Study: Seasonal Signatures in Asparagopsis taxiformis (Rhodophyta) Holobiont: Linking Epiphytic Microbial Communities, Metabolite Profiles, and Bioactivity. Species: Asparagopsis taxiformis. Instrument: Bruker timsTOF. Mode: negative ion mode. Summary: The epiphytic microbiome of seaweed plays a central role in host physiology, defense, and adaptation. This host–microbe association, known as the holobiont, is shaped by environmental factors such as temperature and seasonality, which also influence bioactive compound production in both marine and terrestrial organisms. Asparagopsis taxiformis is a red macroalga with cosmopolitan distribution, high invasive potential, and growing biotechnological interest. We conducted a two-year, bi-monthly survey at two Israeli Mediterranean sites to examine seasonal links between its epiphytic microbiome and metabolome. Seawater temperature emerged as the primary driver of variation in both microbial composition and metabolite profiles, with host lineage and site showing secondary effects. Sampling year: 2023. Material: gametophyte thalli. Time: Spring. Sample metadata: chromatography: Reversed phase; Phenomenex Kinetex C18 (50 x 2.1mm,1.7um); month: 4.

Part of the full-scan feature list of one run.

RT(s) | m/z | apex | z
274 | 347.1258 | 1.8e3 | -
275 | 416.8436 | 1.2e3 | -
279 | 255.2337 | 1.2e3 | -
280 | 244.9065 | 1.4e3 | -
281 | 184.8232 | 1.6e3 | -
284 | 116.9508 | 2.3e3 | -
287 | 533.2256 | 1.3e3 | -
289 | 184.8236 | 1.2e3 | -
291 | 218.8313 | 1.1e3 | -
294 | 270.9434 | 1.2e3 | -
295 | 533.0806 | 2.2e3 | -
296 | 182.9890 | 1.6e3 | -
297 | 236.0965 | 2.8e3 | -
302 | 533.2250 | 3.0e3 | -
305 | 363.1569 | 1.2e3 | -
306 | 462.6337 | 3.0e3 | -
306 | 458.6375 | 2.9e3 | -
308 | 299.0446 | 1.9e3 | -
316 | 166.9577 | 1.2e3 | -
317 | 301.0532 | 1.5e3 | -
319 | 170.8454 | 1.5e3 | -
320 | 333.1467 | 2.5e3 | -
321 | 261.0602 | 2.7e3 | -
321 | 315.1358 | 2.7e3 | -
321 | 508.6897 | 2.2e3 | -
322 | 162.9605 | 2.2e3 | -
322 | 510.6873 | 1.5e3 | -
325 | 500.1252 | 2.0e3 | -
326 | 498.1264 | 2.9e3 | -
326 | 480.1749 | 2.6e3 | -
326 | 546.1136 | 2.6e3 | -
327 | 309.1717 | 2.6e3 | -
327 | 345.1463 | 1.9e3 | -
327 | 117.9289 | 1.4e3 | -
328 | 461.1153 | 1.7e3 | -
331 | 164.0720 | 2.9e3 | -
334 | 598.6858 | 1.5e3 | -
334 | 174.8410 | 1.3e3 | -
342 | 375.1020 | 2.0e3 | -
342 | 548.6708 | 1.7e3 | -
342 | 166.9578 | 1.3e3 | -
343 | 546.6734 | 2.0e3 | -
344 | 315.1364 | 2.7e3 | -
345 | 540.5810 | 2.7e3 | -
345 | 327.1357 | 1.6e3 | -
346 | 465.8258 | 3.0e3 | -
346 | 538.5832 | 1.9e3 | -
346 | 542.5798 | 1.9e3 | -
346 | 379.0088 | 1.6e3 | -
349 | 698.5000 | 1.8e3 | -
349 | 313.1207 | 1.5e3 | -
350 | 700.4977 | 1.5e3 | -
356 | 718.3156 | 1.3e3 | -
357 | 140.9785 | 2.4e3 | -
357 | 350.8712 | 1.4e3 | -
358 | 610.6024 | 1.6e3 | -
358 | 416.8435 | 1.1e3 | -
360 | 440.8616 | 2.0e3 | -
362 | 393.2317 | 1.8e3 | -
362 | 244.9066 | 1.7e3 | -
363 | 204.9137 | 2.5e3 | -
363 | 230.8117 | 2.3e3 | -
363 | 195.1396 | 2.0e3 | -
364 | 276.7999 | 2.4e3 | -
367 | 310.8787 | 1.6e3 | -
368 | 209.1550 | 2.0e3 | -
370 | 184.8233 | 2.1e3 | -
370 | 236.1059 | 1.3e3 | -
371 | 313.2394 | 1.7e3 | -
372 | 228.8137 | 2.3e3 | -
372 | 476.6640 | 1.5e3 | -
373 | 188.9058 | 1.3e3 | -
374 | 180.8273 | 2.5e3 | -
379 | 716.5121 | 2.6e3 | -
379 | 269.2126 | 2.4e3 | -
379 | 144.9651 | 1.7e3 | -
379 | 156.9434 | 1.3e3 | -
381 | 223.0290 | 2.1e3 | -
382 | 241.2180 | 1.9e3 | -
383 | 740.5279 | 2.6e3 | -
383 | 744.5245 | 2.3e3 | -
383 | 487.9587 | 1.9e3 | -
383 | 117.9288 | 1.5e3 | -
385 | 166.9576 | 1.6e3 | -
389 | 575.6600 | 2.0e3 | -
391 | 691.2996 | 3.0e3 | -
392 | 188.9056 | 2.0e3 | -
397 | 144.9652 | 1.3e3 | -
399 | 513.0793 | 2.7e3 | -
399 | 467.0908 | 2.4e3 | -
400 | 115.0405 | 3.0e3 | -
400 | 465.0928 | 2.5e3 | -
401 | 337.1464 | 1.8e3 | -
401 | 317.2142 | 1.7e3 | -
402 | 718.4625 | 3.0e3 | -
403 | 760.4148 | 2.4e3 | -
403 | 269.2130 | 2.0e3 | -
403 | 400.8687 | 2.0e3 | -
404 | 762.4125 | 3.0e3 | -
408 | 244.9065 | 1.2e3 | -
413 | 369.1718 | 1.7e3 | -
414 | 435.1446 | 2.4e3 | -
414 | 117.9289 | 1.4e3 | -
415 | 433.2604 | 2.7e3 | -
415 | 351.2215 | 2.2e3 | -
415 | 727.3570 | 2.0e3 | -
417 | 293.2128 | 2.4e3 | -
419 | 781.3690 | 1.8e3 | -
420 | 385.1792 | 2.9e3 | -
421 | 755.3533 | 2.3e3 | -
421 | 639.2424 | 2.1e3 | -
421 | 515.7841 | 1.1e3 | -
422 | 339.9813 | 2.8e3 | -
422 | 743.3540 | 1.8e3 | -
423 | 641.3213 | 2.1e3 | -
424 | 687.2841 | 2.1e3 | -
426 | 661.3810 | 1.5e3 | -
427 | 239.2023 | 2.9e3 | -
428 | 471.1418 | 2.6e3 | -
428 | 449.1599 | 2.2e3 | -
433 | 853.2557 | 1.8e3 | -
433 | 144.9653 | 1.2e3 | -
434 | 485.2804 | 2.8e3 | -
434 | 276.8001 | 1.2e3 | -
435 | 343.1923 | 3.0e3 | -
435 | 288.2269 | 1.2e3 | -
437 | 295.2284 | 2.9e3 | -
437 | 681.3532 | 2.3e3 | -
437 | 319.2311 | 1.9e3 | -
437 | 117.9290 | 1.2e3 | -
438 | 188.9056 | 1.2e3 | -
441 | 144.9651 | 1.3e3 | -
442 | 707.3328 | 2.9e3 | -
443 | 749.3808 | 2.2e3 | -
446 | 815.2914 | 2.4e3 | -
446 | 817.2880 | 2.4e3 | -
446 | 457.7419 | 2.4e3 | -
447 | 285.2445 | 2.8e3 | -
447 | 723.3649 | 2.7e3 | -
447 | 751.3593 | 1.5e3 | -
447 | 463.2921 | 1.5e3 | -
449 | 583.3161 | 1.7e3 | -
450 | 313.2398 | 2.7e3 | -
451 | 657.3875 | 2.0e3 | -
452 | 415.2860 | 2.0e3 | -
453 | 867.2723 | 3.0e3 | -
453 | 799.3897 | 1.8e3 | -
455 | 267.2337 | 1.4e3 | -
459 | 417.2109 | 1.7e3 | -
459 | 269.2129 | 1.5e3 | -
460 | 433.2966 | 2.3e3 | -
461 | 313.2392 | 2.2e3 | -
462 | 459.3125 | 2.7e3 | -
463 | 887.4841 | 1.8e3 | -
467 | 513.3096 | 2.3e3 | -
468 | 647.4021 | 2.3e3 | -
468 | 471.7573 | 1.5e3 | -
469 | 263.1662 | 2.9e3 | -
470 | 675.3588 | 1.4e3 | -
472 | 811.4333 | 3.0e3 | -
472 | 751.4127 | 2.9e3 | -
472 | 257.2129 | 2.1e3 | -
473 | 759.3995 | 2.1e3 | -
474 | 603.3398 | 2.9e3 | -
476 | 144.9652 | 1.5e3 | -
480 | 619.2372 | 2.9e3 | -
480 | 459.3151 | 2.1e3 | -
483 | 367.1638 | 1.5e3 | -
487 | 661.3814 | 2.8e3 | -
487 | 383.3172 | 2.3e3 | -
487 | 277.2178 | 2.0e3 | -
488 | 619.3706 | 2.4e3 | -
489 | 803.4440 | 2.8e3 | -
489 | 461.3314 | 2.8e3 | -
490 | 903.5155 | 2.3e3 | 1
490 | 383.1757 | 1.3e3 | -
491 | 577.3605 | 2.6e3 | -
492 | 597.0179 | 2.8e3 | -
492 | 877.4807 | 1.9e3 | -
492 | 1015.3959 | 1.5e3 | -
493 | 489.1879 | 1.2e3 | -
498 | 789.2936 | 1.6e3 | -
499 | 439.3225 | 2.6e3 | -
500 | 673.3821 | 2.0e3 | -
500 | 571.8457 | 1.4e3 | -
503 | 345.2833 | 1.4e3 | -
503 | 144.9651 | 1.3e3 | -
504 | 443.1421 | 2.4e3 | -
504 | 499.7882 | 1.6e3 | -
507 | 495.3166 | 1.4e3 | -
508 | 871.4895 | 2.9e3 | -
508 | 703.3920 | 1.3e3 | -
511 | 547.4235 | 1.6e3 | -
513 | 221.0681 | 1.3e3 | -
515 | 643.3710 | 2.5e3 | -
515 | 141.0175 | 1.2e3 | -
516 | 677.3693 | 2.2e3 | -
516 | 953.4141 | 1.7e3 | -
516 | 951.4092 | 1.3e3 | -
517 | 343.2682 | 2.4e3 | -
517 | 479.3382 | 2.1e3 | -
517 | 327.2916 | 1.8e3 | -
518 | 585.8620 | 1.8e3 | -
518 | 751.3282 | 1.8e3 | -
519 | 753.3278 | 2.2e3 | -
521 | 236.1059 | 1.6e3 | -
522 | 967.4294 | 1.4e3 | -
523 | 331.2909 | 2.4e3 | -
523 | 431.3171 | 1.9e3 | -
523 | 513.8042 | 1.4e3 | -
523 | 294.1798 | 1.1e3 | -
525 | 781.4697 | 1.7e3 | -
526 | 665.3767 | 2.1e3 | -
527 | 365.2189 | 1.4e3 | -
528 | 891.4711 | 1.6e3 | -
528 | 144.9649 | 1.3e3 | -
530 | 535.1791 | 1.2e3 | -
531 | 305.2487 | 2.8e3 | -
531 | 683.3450 | 1.8e3 | -
531 | 414.3233 | 1.7e3 | -
531 | 221.1553 | 1.6e3 | -
533 | 677.3690 | 2.9e3 | -
533 | 803.3091 | 2.2e3 | -
536 | 655.4071 | 2.3e3 | -
538 | 467.2329 | 3.0e3 | 1
538 | 637.3361 | 2.6e3 | -
538 | 887.4224 | 2.2e3 | -
539 | 621.4062 | 2.5e3 | -
539 | 889.4193 | 2.1e3 | -
539 | 886.4970 | 2.0e3 | -
539 | 527.8204 | 1.8e3 | -
539 | 899.5215 | 1.5e3 | -
539 | 367.1629 | 1.5e3 | -
541 | 761.4520 | 2.9e3 | -
541 | 863.3985 | 2.4e3 | -
541 | 861.3936 | 2.1e3 | -
541 | 909.3796 | 1.9e3 | -
541 | 254.2495 | 1.6e3 | -
542 | 221.0673 | 1.2e3 | -
544 | 469.2877 | 2.7e3 | -
544 | 602.4469 | 2.6e3 | -
544 | 383.1758 | 1.6e3 | -
544 | 470.2619 | 1.3e3 | -
545 | 411.1705 | 2.8e3 | -
547 | 923.3035 | 1.9e3 | -
547 | 489.1905 | 1.8e3 | -
547 | 865.4072 | 1.7e3 | -
549 | 487.1923 | 1.4e3 | -
551 | 681.3230 | 2.1e3 | -
551 | 410.2667 | 2.0e3 | -
552 | 783.4827 | 1.4e3 | -
552 | 282.2799 | 1.2e3 | -
554 | 406.2892 | 1.4e3 | -
554 | 264.8198 | 1.2e3 | -
556 | 795.4822 | 2.6e3 | -
556 | 541.8354 | 1.8e3 | -
556 | 305.0041 | 1.6e3 | -
556 | 136.8921 | 1.4e3 | -
556 | 536.2952 | 1.3e3 | -
558 | 682.3339 | 2.4e3 | -
558 | 589.3384 | 1.6e3 | -
560 | 556.3014 | 2.1e3 | -
560 | 512.3625 | 1.8e3 | -
560 | 345.0164 | 1.4e3 | -
560 | 441.2631 | 1.3e3 | -
560 | 720.3227 | 1.3e3 | -
562 | 405.0374 | 2.0e3 | -
562 | 679.2772 | 1.7e3 | -
562 | 332.2969 | 1.6e3 | -
562 | 271.2555 | 1.5e3 | -
562 | 228.8333 | 1.3e3 | -
564 | 630.4417 | 2.5e3 | -
564 | 641.3066 | 1.6e3 | -
565 | 391.0216 | 2.1e3 | -
571 | 305.2491 | 2.0e3 | -
573 | 392.3151 | 1.8e3 | -
573 | 555.8510 | 1.6e3 | -
575 | 833.4722 | 1.9e3 | -
576 | 652.2879 | 2.4e3 | -
576 | 638.2716 | 2.2e3 | -
576 | 867.4682 | 1.8e3 | -
576 | 488.2574 | 1.6e3 | -
576 | 612.2732 | 1.5e3 | -
576 | 297.2794 | 1.4e3 | -
578 | 507.3699 | 2.7e3 | -
578 | 721.5014 | 1.7e3 | -
578 | 865.4682 | 1.4e3 | -
580 | 701.4442 | 2.9e3 | -
580 | 328.2864 | 2.6e3 | -
580 | 734.3114 | 1.8e3 | -
582 | 428.3755 | 2.5e3 | -
582 | 382.3701 | 2.3e3 | -
582 | 421.2820 | 1.5e3 | -
582 | 511.2609 | 1.4e3 | -
584 | 510.2638 | 2.7e3 | -
584 | 442.3905 | 2.0e3 | -
584 | 118.9184 | 1.5e3 | -
586 | 435.2975 | 1.3e3 | -
590 | 929.3589 | 2.6e3 | -
591 | 569.8665 | 2.1e3 | -
593 | 136.8921 | 1.2e3 | -
595 | 693.4727 | 2.8e3 | -
595 | 909.5261 | 2.5e3 | -
597 | 560.2785 | 1.9e3 | -
597 | 480.3781 | 1.6e3 | -
597 | 620.2977 | 1.4e3 | -
599 | 345.0161 | 3.0e3 | -
599 | 555.2677 | 2.6e3 | -
599 | 456.2709 | 1.6e3 | -
601 | 365.3434 | 2.8e3 | -
601 | 383.3167 | 2.4e3 | -
601 | 760.5296 | 1.6e3 | -
601 | 703.3002 | 1.4e3 | -
604 | 758.5292 | 1.5e3 | -
604 | 741.5999 | 1.2e3 | -
606 | 406.2890 | 2.1e3 | -
606 | 534.1601 | 1.8e3 | -
606 | 221.1552 | 1.8e3 | -
608 | 701.5427 | 1.3e3 | -
610 | 767.5320 | 1.5e3 | -
612 | 583.8823 | 2.0e3 | -
612 | 1035.5116 | 1.7e3 | -
612 | 564.4046 | 1.3e3 | -
613 | 631.4627 | 2.7e3 | -
613 | 626.2722 | 2.3e3 | -
613 | 326.2711 | 2.1e3 | -
613 | 526.3137 | 2.1e3 | -
615 | 441.2633 | 3.0e3 | -
615 | 439.3801 | 2.9e3 | -
615 | 603.4669 | 2.2e3 | -
617 | 734.3109 | 2.9e3 | -
617 | 124.9246 | 2.3e3 | -
617 | 310.2826 | 1.8e3 | -
617 | 965.4337 | 1.6e3 | -
619 | 883.4755 | 2.0e3 | -
619 | 771.5173 | 1.6e3 | -
621 | 697.4083 | 2.5e3 | -
621 | 172.8834 | 1.4e3 | -
622 | 352.2054 | 1.3e3 | -
624 | 365.2656 | 2.3e3 | -
626 | 392.3128 | 1.9e3 | -
626 | 262.8217 | 1.8e3 | -
626 | 697.6542 | 1.6e3 | -
626 | 596.3857 | 1.2e3 | -
628 | 911.5539 | 2.4e3 | -
628 | 549.4210 | 1.9e3 | -
630 | 556.3039 | 2.3e3 | -
630 | 299.2601 | 1.3e3 | -
630 | 597.8986 | 1.3e3 | -
632 | 405.0377 | 2.9e3 | -
632 | 679.2771 | 2.9e3 | 1
632 | 704.5720 | 2.8e3 | -
632 | 931.4586 | 2.5e3 | -
632 | 489.2608 | 1.6e3 | -
633 | 819.3130 | 2.0e3 | -
633 | 759.5199 | 1.9e3 | -
635 | 1081.5003 | 2.8e3 | -
635 | 750.3053 | 1.9e3 | -
637 | 830.4990 | 3.0e3 | -
637 | 264.8195 | 1.6e3 | -
637 | 703.3000 | 1.3e3 | -
637 | 919.4514 | 1.2e3 | -
638 | 779.4975 | 2.2e3 | -
638 | 467.2331 | 1.8e3 | -
638 | 791.5001 | 1.5e3 | -
638 | 511.2619 | 1.2e3 | -
638 | 719.4890 | 1.2e3 | -
640 | 929.4226 | 2.4e3 | -
640 | 100.9338 | 2.0e3 | -
640 | 126.9222 | 1.9e3 | -
640 | 363.1856 | 1.9e3 | -
640 | 927.4262 | 1.8e3 | -
640 | 236.1059 | 1.5e3 | -
640 | 421.1498 | 1.4e3 | -
640 | 903.4681 | 1.2e3 | -
643 | 831.5060 | 2.4e3 | -
643 | 228.8335 | 2.4e3 | -
643 | 144.9650 | 2.1e3 | -
643 | 743.5326 | 1.6e3 | -
643 | 591.4311 | 1.5e3 | -
645 | 726.2610 | 2.6e3 | -
645 | 196.9110 | 2.4e3 | -
645 | 665.4904 | 1.9e3 | -
645 | 773.4594 | 1.6e3 | -
647 | 931.4216 | 2.8e3 | 1
647 | 550.3865 | 2.2e3 | -
647 | 867.4991 | 1.8e3 | -
647 | 171.1029 | 1.4e3 | -
647 | 226.8357 | 1.2e3 | -
649 | 491.3232 | 2.1e3 | -
649 | 1013.6056 | 2.0e3 | -
649 | 1027.6211 | 2.0e3 | -
649 | 642.5125 | 1.6e3 | -
649 | 531.3732 | 1.5e3 | -
649 | 645.5142 | 1.4e3 | -
649 | 334.7266 | 1.1e3 | -
651 | 943.4400 | 2.9e3 | -
651 | 941.4402 | 2.4e3 | -
651 | 628.4962 | 2.4e3 | -
651 | 789.5371 | 2.2e3 | -
